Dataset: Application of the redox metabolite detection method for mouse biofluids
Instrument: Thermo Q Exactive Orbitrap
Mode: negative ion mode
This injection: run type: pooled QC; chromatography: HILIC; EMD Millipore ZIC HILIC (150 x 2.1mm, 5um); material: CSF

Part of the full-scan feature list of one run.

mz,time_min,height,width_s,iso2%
343.969,18.20,5.0e4,30,-
273.978,18.20,5.0e4,4,-
199.984,18.20,4.0e4,15,-
372.959,18.20,3.8e4,3,-
593.964,18.20,3.8e4,8,-
321.003,18.20,3.4e4,9,-
228.207,18.20,2.9e4,3,-
338.960,18.20,2.9e4,9,-
301.013,18.20,2.7e4,9,-
115.077,18.23,2.9e5,27,-
110.025,18.23,1.2e5,125,-
154.962,18.23,8.5e4,6,-
194.953,18.23,6.7e4,154,-
103.041,18.25,3.5e4,48,-
296.885,18.25,2.4e4,8,-
260.994,18.28,3.1e5,3,-
393.984,18.28,2.2e5,3,-
229.988,18.28,2.2e5,3,-
276.989,18.28,2.1e5,3,-
321.987,18.28,1.4e5,3,-
350.978,18.28,1.3e5,3,-
277.997,18.28,1.1e5,6,-
365.978,18.28,7.6e4,3,-
398.958,18.28,7.3e4,3,-
275.981,18.28,5.3e4,6,-
366.990,18.28,5.1e4,11,-
610.906,18.28,4.7e4,12,-
349.994,18.28,4.1e4,6,-
472.945,18.28,3.7e4,9,-
273.978,18.28,3.2e4,6,-
224.084,18.28,3.1e4,6,-
292.966,18.28,2.7e4,6,-
159.068,18.28,2.6e4,92,-
407.905,18.28,2.6e4,16,-
155.072,18.28,2.5e4,38,-
125.062,18.28,2.3e4,48,-
94.994,18.30,3.0e5,8,-
196.980,18.30,3.8e4,33,-
122.034,18.30,3.4e4,54,-
395.003,18.32,1.0e5,8,-
262.990,18.32,2.9e4,5,-
394.995,18.33,2.2e5,5,-
276.989,18.33,1.8e5,3,-
100.986,18.33,1.7e5,53,-
229.988,18.33,1.6e5,3,-
394.989,18.33,1.4e5,3,-
275.015,18.33,1.3e5,3,-
362.996,18.33,1.2e5,6,-
373.994,18.33,9.9e4,3,-
365.997,18.33,8.9e4,3,-
88.005,18.33,8.9e4,130,-
166.055,18.33,6.0e4,20,-
261.982,18.33,5.5e4,11,-
152.036,18.33,4.0e4,38,-
418.945,18.33,3.5e4,6,-
166.041,18.33,3.1e4,53,-
450.926,18.33,3.0e4,6,-
165.998,18.33,3.0e4,48,-
154.089,18.33,3.0e4,32,-
152.985,18.33,2.5e4,8,-
105.056,18.33,2.5e4,33,-
160.911,18.33,2.3e4,11,-
87.046,18.35,1.3e5,62,-
88.989,18.35,2.7e4,71,-
254.920,18.38,1.2e5,169,-
173.960,18.38,3.5e4,53,-
228.206,18.38,2.7e4,3,-
174.955,18.38,2.6e4,11,-
376.863,18.40,5.0e4,54,-
117.057,18.40,2.2e4,63,-
135.972,18.43,3.1e5,11,-
121.030,18.43,2.6e5,18,-
135.031,18.43,2.5e5,18,-
93.019,18.43,2.9e4,17,-
113.000,18.43,2.5e4,20,-
162.961,18.45,1.2e5,23,-
116.930,18.48,7.3e4,69,-
96.978,18.48,5.8e4,18,-
349.993,18.48,3.8e4,5,-
394.932,18.48,3.2e4,11,-
398.969,18.48,3.1e4,6,-
277.997,18.48,2.9e4,6,-
330.048,18.48,2.4e4,9,-
790.945,18.50,1.5e5,5,-
394.989,18.50,1.2e5,5,-
427.942,18.50,5.5e4,8,-
365.996,18.50,3.9e4,6,-
522.914,18.50,3.1e4,3,-
155.073,18.50,2.7e4,17,-
400.870,18.50,2.2e4,15,-
135.972,18.53,2.9e5,8,-
294.905,18.53,4.9e4,16,-
191.021,18.53,3.5e4,17,-
169.126,18.53,2.5e4,50,-
276.903,18.53,2.4e4,72,-
100.986,18.55,2.0e5,14,-
120.973,18.55,9.3e4,149,-
154.962,18.55,9.1e4,38,-
200.958,18.55,2.8e4,14,-
334.898,18.58,4.1e4,13,-
234.946,18.58,3.2e4,7,-
152.037,18.58,2.6e4,11,-
93.019,18.58,2.5e4,6,-
395.008,18.62,2.4e4,8,-
115.079,18.63,2.7e5,6,-
90.973,18.63,1.6e5,8,-
80.967,18.63,9.7e4,8,-
152.991,18.63,6.9e4,35,-
283.270,18.63,6.2e4,18,-
314.893,18.63,5.5e4,18,-
336.875,18.63,3.3e4,18,-
417.960,18.63,3.2e4,15,-
269.254,18.63,3.1e4,3,-
197.991,18.65,2.4e5,17,-
121.032,18.65,2.4e5,8,-
156.946,18.65,1.4e5,6,-
122.970,18.65,1.0e5,8,-
129.000,18.65,8.6e4,11,-
332.904,18.65,2.6e4,18,-
282.258,18.65,2.4e4,18,-
395.014,18.67,2.4e4,7,-
165.044,18.68,2.1e5,14,-
89.026,18.68,2.0e5,8,-
117.022,18.68,1.3e5,11,-
129.095,18.68,1.1e5,8,-
140.981,18.68,1.0e5,11,-
105.022,18.68,1.0e5,8,-
93.036,18.68,9.0e4,15,-
120.975,18.68,8.3e4,8,-
115.005,18.68,3.2e4,59,-
275.019,18.68,2.3e4,17,-
397.973,18.70,7.8e4,20,-
123.904,18.70,3.3e4,47,-
161.048,18.70,2.4e4,21,-
156.946,18.73,1.5e5,9,-
394.997,18.73,1.4e5,5,-
395.003,18.73,1.0e5,5,-
325.191,18.73,9.5e4,15,-
196.988,18.73,8.5e4,17,-
376.869,18.73,4.9e4,20,-
343.975,18.73,4.7e4,18,-
198.959,18.73,4.6e4,17,-
235.127,18.73,3.8e4,11,-
456.950,18.73,2.7e4,16,-
354.886,18.75,4.9e4,19,-
100.988,18.75,2.3e5,8,-
120.974,18.75,9.8e4,18,-
94.980,18.75,7.7e4,6,-
182.012,18.75,5.4e4,38,-
199.175,18.78,1.9e5,17,-
128.038,18.78,1.7e5,8,-
129.095,18.78,1.1e5,8,-
297.054,18.78,9.7e4,18,-
171.106,18.78,9.0e4,15,-
177.095,18.78,7.7e4,38,-
328.886,18.78,5.7e4,18,-
166.043,18.78,3.2e4,41,-
191.024,18.78,2.9e4,17,-
115.079,18.80,2.6e5,8,-
121.032,18.80,2.5e5,6,-
89.026,18.80,2.1e5,8,-
135.032,18.80,2.0e5,6,-
165.022,18.80,1.7e5,8,-
162.963,18.80,1.4e5,8,-
188.943,18.80,1.4e5,8,-
76.971,18.80,1.1e5,5,-
87.047,18.80,1.0e5,8,-
95.982,18.80,8.4e4,8,-
237.129,18.80,8.1e4,18,-
339.208,18.80,7.1e4,18,-
249.155,18.80,5.5e4,18,-
184.972,18.80,4.8e4,17,-
96.979,18.80,4.8e4,21,-
244.911,18.80,4.3e4,9,-
205.164,18.80,4.3e4,17,-
312.921,18.80,3.9e4,17,-
93.020,18.80,3.2e4,8,-
187.102,18.80,2.8e4,17,-
227.076,18.80,2.6e4,15,-
194.910,18.83,5.4e4,17,-
394.860,18.83,3.3e4,6,-
371.074,18.83,3.2e4,18,-
220.151,18.83,3.2e4,5,-
268.930,18.83,2.7e4,9,-
352.902,18.83,2.5e4,6,-
276.907,18.83,2.5e4,10,-
198.994,18.83,2.4e4,17,-
94.985,18.85,1.3e5,5,-
394.946,18.85,7.9e4,3,-
396.979,18.85,7.4e4,6,-
395.010,18.85,6.0e4,5,-
394.930,18.85,4.3e4,5,-
213.191,18.85,3.9e4,17,-
179.060,18.85,3.2e4,17,-
199.004,18.85,3.2e4,17,-
310.884,18.85,3.1e4,17,-
185.121,18.85,3.0e4,38,-
233.160,18.87,6.8e4,3,-
117.021,18.88,1.2e5,6,-
262.913,18.88,7.8e4,18,-
101.026,18.88,7.1e4,8,-
294.912,18.88,6.8e4,24,-
334.904,18.88,6.3e4,18,-
88.005,18.88,6.1e4,11,-
264.166,18.88,5.9e4,18,-
185.158,18.88,5.3e4,38,-
253.223,18.88,4.9e4,18,-
234.950,18.88,4.3e4,15,-
400.877,18.88,3.6e4,14,-
316.900,18.88,3.4e4,18,-
176.944,18.88,3.1e4,60,-
266.935,18.88,3.0e4,4,-
128.037,18.90,1.4e5,8,-
257.984,18.92,1.8e5,21,-
135.973,18.93,2.7e5,18,-
115.078,18.93,2.5e5,9,-
89.025,18.93,1.4e5,6,-
76.971,18.93,9.9e4,6,-
105.020,18.93,8.3e4,6,-
180.960,18.93,6.8e4,20,-
259.987,18.93,4.6e4,18,-
191.022,18.93,3.4e4,20,-
276.904,18.93,2.8e4,18,-
172.961,18.95,2.7e5,39,-
396.976,18.95,5.4e4,12,-
354.883,18.95,4.7e4,18,-
417.956,18.95,3.7e4,13,-
258.989,18.95,3.3e4,3,-
350.980,18.95,2.6e4,15,-
198.006,18.95,2.2e4,20,-
343.970,18.97,3.9e4,28,-
406.907,18.97,3.5e4,16,-
89.026,18.98,2.1e5,6,-
90.972,18.98,1.6e5,6,-
122.969,18.98,1.3e5,12,-
156.945,18.98,1.3e5,23,-
194.954,18.98,7.6e4,20,-
314.890,18.98,5.7e4,15,-
196.981,18.98,2.3e4,12,-
121.031,19.00,2.3e5,9,-
185.115,19.00,1.0e5,38,-
168.084,19.00,8.6e4,23,-
171.104,19.00,8.4e4,20,-
157.089,19.00,7.3e4,23,-
332.901,19.00,2.6e4,6,-
149.011,19.00,2.5e4,86,-
100.987,19.03,2.7e5,18,-
171.141,19.03,2.5e5,30,-
135.032,19.03,2.4e5,14,-
199.172,19.03,1.9e5,20,-
128.037,19.03,1.5e5,6,-
101.062,19.03,1.2e5,14,-
172.972,19.03,1.1e5,15,-
115.042,19.03,1.0e5,14,-
129.021,19.03,9.5e4,14,-
105.021,19.03,9.0e4,6,-
328.929,19.03,8.7e4,19,-
151.042,19.03,8.4e4,23,-
138.021,19.03,8.4e4,18,-
154.962,19.03,8.4e4,27,-
196.986,19.03,7.7e4,21,-
93.020,19.03,2.5e4,5,-
279.236,19.03,2.4e4,24,-
166.056,19.05,5.9e4,80,-
213.188,19.05,3.3e4,20,-
152.036,19.05,3.0e4,119,-
260.996,19.05,2.9e4,9,-
426.942,19.08,6.2e4,14,-
316.897,19.08,5.3e4,24,-
204.915,19.08,5.2e4,20,-
234.947,19.08,4.9e4,21,-
198.956,19.08,3.6e4,20,-
394.994,19.08,3.2e4,5,-
275.016,19.08,2.8e4,8,-
362.997,19.10,3.5e4,5,-
128.037,19.10,1.4e5,5,-
76.971,19.10,1.3e5,9,-
116.930,19.10,6.4e4,18,-
339.202,19.10,6.0e4,97,-
220.149,19.10,2.9e4,6,-
114.021,19.10,2.2e4,84,-
135.031,19.16,2.2e5,8,-
288.889,19.16,2.6e4,6,-
228.206,19.16,2.3e4,6,-
188.941,19.18,2.5e5,20,-
162.962,19.18,2.3e5,23,-
93.036,19.18,8.3e4,23,-
205.162,19.18,4.1e4,20,-
187.099,19.18,2.9e4,20,-
173.084,19.18,2.3e4,18,-
115.077,19.21,2.7e5,6,-
244.908,19.21,4.1e4,29,-
166.959,19.21,2.6e4,6,-
255.235,19.23,2.9e5,21,-
310.879,19.23,4.1e4,27,-
228.928,19.23,3.8e4,6,-
382.868,19.23,3.5e4,15,-
312.903,19.23,2.2e4,23,-
294.912,19.26,1.5e5,3,-
166.045,19.26,2.2e4,18,-
105.020,19.28,9.2e4,24,-
355.881,19.28,3.0e4,18,-
300.918,19.28,3.0e4,30,-
322.894,19.28,2.7e4,3,-
375.876,19.28,2.4e4,6,-
135.971,19.31,2.4e5,75,-
89.025,19.31,1.9e5,6,-
394.853,19.31,5.2e4,27,-
166.041,19.31,2.9e4,23,-
176.942,19.31,2.3e4,5,-
500.816,19.33,3.4e4,26,-
286.924,19.33,2.8e4,30,-
606.781,19.33,2.5e4,29,-
368.873,19.33,2.4e4,6,-
291.896,19.36,7.6e4,27,-
350.872,19.36,3.4e4,30,-
196.985,19.38,8.4e4,39,-
434.844,19.38,5.3e4,38,-
558.803,19.38,3.6e4,3,-
198.955,19.38,2.7e4,21,-
168.013,19.38,2.6e4,23,-
403.876,19.38,2.5e4,3,-
338.885,19.38,2.5e4,21,-
93.019,19.38,2.4e4,17,-
107.050,19.38,2.4e4,21,-
277.925,19.38,2.3e4,15,-
352.895,19.41,4.0e4,27,-
169.124,19.41,2.3e4,53,-
594.795,19.41,2.3e4,9,-
388.866,19.41,2.2e4,21,-
135.030,19.43,2.6e5,32,-
96.978,19.43,5.9e4,51,-
311.892,19.43,5.8e4,20,-
194.083,19.43,2.5e4,23,-
391.868,19.43,2.4e4,12,-
282.252,19.46,2.6e4,11,-
122.033,19.46,2.4e4,15,-
372.895,19.48,5.5e4,47,-
128.036,19.48,1.7e5,44,-
356.886,19.48,5.3e4,40,-
523.821,19.48,5.2e4,33,-
409.868,19.48,5.0e4,21,-
336.889,19.48,4.4e4,18,-
576.804,19.48,4.3e4,28,-
165.997,19.51,2.2e4,17,-
397.861,19.53,7.7e4,44,-
478.859,19.53,4.6e4,42,-
556.808,19.53,3.7e4,37,-
495.835,19.53,3.5e4,4,-
389.871,19.53,3.5e4,12,-
715.757,19.53,3.4e4,27,-
93.019,19.53,2.9e4,8,-
518.851,19.53,2.6e4,18,-
821.722,19.53,2.2e4,6,-
700.760,19.53,2.2e4,8,-
121.030,19.56,2.5e5,26,-
134.048,19.56,4.8e4,100,-
579.813,19.56,4.3e4,3,-
462.850,19.56,3.2e4,9,-
441.865,19.56,2.3e4,19,-
417.856,19.58,5.8e4,41,-
401.371,19.58,4.2e4,29,-
514.824,19.58,2.9e4,5,-
370.889,19.58,2.6e4,3,-
115.077,19.61,2.8e5,9,-
632.796,19.61,1.0e5,29,-
169.087,19.61,3.0e4,33,-
456.857,19.61,2.7e4,17,-
348.889,19.61,2.7e4,23,-
149.097,19.61,2.4e4,26,-
412.887,19.63,4.3e4,46,-
515.832,19.63,3.2e4,15,-
613.803,19.63,3.1e4,20,-
92.026,19.63,2.4e4,130,-
184.968,19.66,2.1e5,41,-
93.019,19.66,3.3e4,9,-
229.936,19.66,2.8e4,42,-
424.853,19.66,2.7e4,3,-
568.815,19.66,2.7e4,23,-
824.731,19.68,2.3e5,33,-
718.766,19.68,1.9e5,30,-
503.824,19.68,3.6e4,32,-
246.943,19.68,3.0e4,5,-
662.773,19.68,3.0e4,17,-
864.724,19.68,2.9e4,29,-
312.915,19.71,2.8e5,49,-
506.834,19.71,2.6e5,39,-
89.025,19.71,2.2e5,33,-
268.925,19.71,1.7e5,45,-
930.696,19.71,1.2e5,33,-
166.958,19.71,1.0e5,41,-
559.817,19.71,9.8e4,26,-
738.762,19.71,8.2e4,20,-
386.882,19.71,5.5e4,12,-
453.851,19.71,5.3e4,9,-
439.864,19.71,3.8e4,28,-
314.900,19.71,3.2e4,6,-
526.829,19.71,3.0e4,14,-
686.782,19.71,3.0e4,6,-
127.041,19.71,2.8e4,38,-
